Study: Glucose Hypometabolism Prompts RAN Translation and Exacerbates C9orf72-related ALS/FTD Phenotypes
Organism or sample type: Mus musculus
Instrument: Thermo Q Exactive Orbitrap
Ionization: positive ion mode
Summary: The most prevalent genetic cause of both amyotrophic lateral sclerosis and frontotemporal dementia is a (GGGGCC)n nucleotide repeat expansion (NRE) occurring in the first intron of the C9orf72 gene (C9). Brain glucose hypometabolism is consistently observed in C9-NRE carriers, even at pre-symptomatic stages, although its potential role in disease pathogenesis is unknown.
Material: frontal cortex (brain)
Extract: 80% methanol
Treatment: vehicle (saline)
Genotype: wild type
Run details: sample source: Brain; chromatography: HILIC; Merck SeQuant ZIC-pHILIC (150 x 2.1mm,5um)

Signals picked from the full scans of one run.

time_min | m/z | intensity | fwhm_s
7.07 | 324.090 | 7.3e4 | 7
7.07 | 110.034 | 4.5e4 | 9
7.07 | 182.048 | 4.2e4 | 9
7.07 | 145.097 | 4.2e4 | 13
7.09 | 137.038 | 1.3e5 | 15
7.09 | 311.126 | 6.6e4 | 11
7.09 | 154.072 | 4.4e4 | 17
7.09 | 265.154 | 4.4e4 | 6
7.09 | 201.159 | 4.1e4 | 20
7.09 | 262.164 | 3.6e4 | 7
7.11 | 175.071 | 3.5e5 | 10
7.11 | 184.096 | 1.2e5 | 12
7.11 | 179.063 | 6.0e4 | 40
7.11 | 443.150 | 5.4e4 | 10
7.11 | 119.093 | 4.2e4 | 7
7.11 | 288.227 | 4.0e4 | 11
7.11 | 610.182 | 4.0e4 | 67
7.11 | 439.107 | 3.8e4 | 6
7.11 | 155.074 | 3.6e4 | 15
7.11 | 145.133 | 3.1e4 | 76
7.11 | 532.160 | 3.1e4 | 10
7.13 | 138.054 | 2.9e5 | 5
7.13 | 166.107 | 1.0e5 | 10
7.13 | 278.170 | 8.8e4 | 9
7.13 | 197.083 | 5.2e4 | 13
7.13 | 198.168 | 5.1e4 | 92
7.13 | 603.112 | 3.6e4 | 7
7.15 | 155.062 | 1.4e5 | 15
7.15 | 268.112 | 8.9e4 | 11
7.15 | 132.107 | 8.3e4 | 11
7.15 | 264.166 | 6.2e4 | 9
7.15 | 162.148 | 5.2e4 | 25
7.15 | 120.055 | 4.9e4 | 75
7.15 | 684.200 | 3.9e4 | 26
7.15 | 499.119 | 3.3e4 | 10
7.15 | 265.176 | 3.3e4 | 43
7.15 | 225.084 | 3.1e4 | 9
7.15 | 133.098 | 3.0e4 | 9
7.17 | 155.047 | 3.8e5 | 9
7.17 | 155.060 | 3.4e5 | 18
